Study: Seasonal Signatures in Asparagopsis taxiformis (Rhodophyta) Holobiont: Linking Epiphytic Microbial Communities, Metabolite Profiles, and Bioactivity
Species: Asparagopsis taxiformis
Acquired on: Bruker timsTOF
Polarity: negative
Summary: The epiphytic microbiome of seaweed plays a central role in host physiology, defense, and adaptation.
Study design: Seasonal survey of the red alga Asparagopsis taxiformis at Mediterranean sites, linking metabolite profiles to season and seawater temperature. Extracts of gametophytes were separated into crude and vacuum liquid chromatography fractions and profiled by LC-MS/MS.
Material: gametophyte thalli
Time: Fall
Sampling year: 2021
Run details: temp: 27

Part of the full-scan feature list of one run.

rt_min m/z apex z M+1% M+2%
5.97 470.7553 1.9e3 - - -
5.97 876.8469 1.7e3 - - -
5.97 477.1140 1.6e3 - - -
5.97 401.1357 1.6e3 - - -
5.99 474.7494 4.1e3 - - -
5.99 476.7476 4.0e3 - - -
5.99 660.4999 3.6e3 - - -
5.99 662.4977 2.9e3 - - -
5.99 623.0372 2.9e3 - - -
5.99 714.9275 2.7e3 - - -
5.99 564.6307 2.5e3 - - -
5.99 614.5971 2.1e3 - - -
5.99 371.2441 2.1e3 - - -
5.99 796.8521 1.8e3 - - -
6.01 635.0375 4.3e3 - - -
6.01 612.6003 3.6e3 - - -
6.01 610.6023 3.2e3 1 38 -
6.01 375.1561 2.8e3 - - -
6.03 684.9532 4.2e3 - - -
6.03 657.0191 1.7e3 - - -
6.03 351.2180 1.6e3 - - -
6.03 433.1614 1.5e3 - - -
6.04 423.2023 4.4e3 - - -
6.04 686.9518 4.1e3 - - -
6.04 353.1973 2.5e3 - - -
6.04 604.5914 1.5e3 - - -
6.06 373.1406 3.2e3 - - -
6.06 606.5900 2.5e3 - - -
6.06 371.2806 2.2e3 - - -
6.06 447.1353 1.6e3 - - -
6.08 239.1290 4.1e3 - - -
6.08 405.1671 3.3e3 - - -
6.08 650.5831 1.6e3 - - -
6.08 433.1421 1.4e3 - - -
6.10 646.4858 3.9e3 - - -
6.10 329.1514 3.5e3 - - -
6.12 648.4835 3.4e3 - - -
6.12 357.2644 2.6e3 - - -
6.12 103.0038 1.7e3 - - -
6.14 479.1297 4.1e3 - - -
6.14 291.1604 3.2e3 - - -
6.14 563.0166 2.1e3 - - -
6.14 632.5963 1.4e3 - - -
6.14 698.9321 1.4e3 - - -
6.14 860.8498 1.4e3 - - -
6.14 754.9207 1.3e3 - - -
6.16 228.8133 4.2e3 - - -
6.16 313.2388 2.3e3 - - -
6.16 294.9037 1.3e3 - - -
6.18 812.8649 2.4e3 - - -
6.18 814.8631 2.3e3 - - -
6.18 282.9571 1.6e3 - - -
6.22 590.5948 1.6e3 - - -
6.22 592.5934 1.5e3 - - -
6.24 501.1120 2.8e3 - - -
6.24 746.9185 2.6e3 - - -
6.24 498.8934 2.2e3 - - -
6.24 586.9548 1.5e3 - - -
6.28 352.2131 3.2e3 - - -
6.30 292.1920 4.4e3 - - -
6.30 365.2331 4.2e3 - - -
6.30 415.1148 4.2e3 - - -
6.30 249.1501 4.1e3 - - -
6.30 660.8821 1.9e3 - - -
6.32 710.5134 3.6e3 - - -
6.32 642.5085 2.6e3 - - -
6.32 624.4972 2.4e3 - - -
6.32 626.4956 2.0e3 - - -
6.32 622.5001 2.0e3 - - -
6.32 638.9872 1.8e3 - - -
6.32 294.9037 1.4e3 - - -
6.33 712.5123 4.5e3 - - -
6.33 714.5117 3.2e3 - - -
6.33 395.2438 2.7e3 - - -
6.33 269.2124 2.5e3 - - -
6.33 426.6828 2.5e3 - - -
6.33 313.1816 2.3e3 - - -
6.33 722.4337 2.2e3 - - -
6.35 230.8112 4.4e3 - - -
6.35 239.0596 2.7e3 - - -
6.35 305.1756 2.4e3 - - -
6.39 500.9053 1.7e3 - - -
6.40 315.2541 3.5e3 - - -
6.42 632.5863 4.3e3 - - -
6.42 630.5897 3.9e3 - - -
6.42 684.9372 2.0e3 - - -
6.42 256.9821 2.0e3 - - -
6.42 258.9799 1.8e3 - - -
6.44 634.5865 2.2e3 - - -
6.44 637.0531 2.0e3 - - -
6.44 628.5908 1.9e3 - - -
6.44 682.9394 1.8e3 - - -
6.44 543.0439 1.5e3 - - -
6.44 380.7145 1.3e3 - - -
6.46 541.0458 1.9e3 - - -
6.46 417.1288 1.7e3 - - -
6.48 241.2174 2.8e3 - - -
6.48 195.1393 2.8e3 - - -
6.48 668.9591 2.5e3 - - -
6.48 670.9564 2.5e3 - - -
6.48 611.0140 2.1e3 - - -
6.48 284.9725 1.7e3 - - -
6.48 688.9625 1.5e3 - - -
6.48 686.9669 1.4e3 - - -
6.48 184.8638 1.2e3 - - -
6.50 445.1618 3.7e3 - - -
6.50 403.1513 1.3e3 - - -
6.52 429.1287 2.3e3 - - -
6.52 144.9648 1.7e3 - - -
6.52 459.0415 1.5e3 - - -
6.54 706.4213 3.2e3 - - -
6.54 704.4247 3.2e3 - - -
6.54 702.4252 2.1e3 - - -
6.54 208.9087 1.2e3 - - -
6.55 236.0931 2.8e3 - - -
6.55 461.1565 1.3e3 - - -
6.57 481.0613 2.0e3 - - -
6.57 329.9256 1.9e3 - - -
6.59 185.1547 3.4e3 - - -
6.59 483.0589 1.9e3 - - -
6.59 445.2596 1.8e3 - - -
6.59 138.9404 1.5e3 - - -
6.59 244.8281 1.2e3 - - -
6.61 335.1867 3.8e3 - - -
6.61 734.9548 3.8e3 - - -
6.61 184.8230 2.9e3 - - -
6.61 124.9245 1.8e3 - - -
6.63 554.9984 1.9e3 - - -
6.63 552.9997 1.9e3 - - -
6.63 495.0562 1.8e3 - - -
6.63 272.2313 1.7e3 - - -
6.65 145.0507 4.4e3 - - -
6.65 746.9540 3.4e3 - - -
6.65 425.1578 3.3e3 - - -
6.65 115.0402 1.9e3 - - -
6.65 644.9805 1.7e3 - - -
6.67 297.1530 3.4e3 - - -
6.67 810.8499 2.5e3 - - -
6.67 812.8473 2.4e3 - - -
6.67 513.0750 1.4e3 - - -
6.67 140.9781 1.4e3 - - -
6.69 379.2487 2.5e3 - - -
6.69 240.7517 1.8e3 - - -
6.69 317.2121 1.2e3 - - -
6.71 716.4631 4.1e3 - - -
6.71 718.4616 3.5e3 - - -
6.71 714.4647 3.3e3 - - -
6.71 238.7539 1.9e3 - - -
6.71 720.4584 1.7e3 - - -
6.73 313.2388 2.6e3 - - -
6.73 404.8345 2.3e3 - - -
6.73 410.8281 2.0e3 - - -
6.73 294.9040 1.7e3 - - -
6.74 236.0929 2.4e3 - - -
6.74 545.0596 1.4e3 - - -
6.76 486.1669 4.1e3 - - -
6.76 624.9925 1.7e3 - - -
6.76 543.0599 1.5e3 - - -
6.76 630.9829 1.5e3 - - -
6.78 626.9899 2.8e3 - - -
6.78 628.9865 2.4e3 - - -
6.82 191.1079 3.9e3 - - -
6.84 154.0638 4.6e3 - - -
6.84 328.8045 3.5e3 - - -
6.84 330.8022 2.4e3 - - -
6.84 326.8066 2.3e3 - - -
6.84 317.2133 2.1e3 - - -
6.84 516.6510 1.9e3 - - -
6.84 638.5480 1.8e3 - - -
6.84 636.5510 1.7e3 - - -
6.84 395.2437 1.7e3 - - -
6.86 518.6489 3.4e3 - - -
6.86 520.6477 2.9e3 - - -
6.86 356.7992 2.6e3 - - -
6.86 438.7229 1.8e3 - - -
6.86 634.5523 1.6e3 - - -
6.88 594.9637 4.7e3 - - -
6.88 244.8281 1.5e3 - - -
6.91 628.5107 4.7e3 - - -
6.91 624.5151 4.4e3 - - -
6.91 640.5274 4.0e3 - - -
6.91 648.5204 3.5e3 - - -
6.91 676.5038 3.5e3 - - -
6.91 768.4386 3.4e3 - - -
6.91 720.4532 3.4e3 - - -
6.91 558.6037 3.2e3 - - -
6.91 730.4422 3.1e3 - - -
6.91 776.4311 2.9e3 - - -
6.91 694.6586 2.0e3 - - -
6.91 696.6577 1.9e3 - - -
6.91 238.7535 1.8e3 - - -
6.91 258.8431 1.8e3 - - -
6.91 240.7518 1.6e3 - - -
6.94 268.9467 3.7e3 - - -
6.94 320.8402 3.6e3 - - -
6.94 324.8361 3.5e3 - - -
6.94 180.8271 3.1e3 - - -
6.94 455.2409 2.6e3 - - -
6.94 452.8202 2.0e3 - - -
6.97 456.8160 1.6e3 - - -
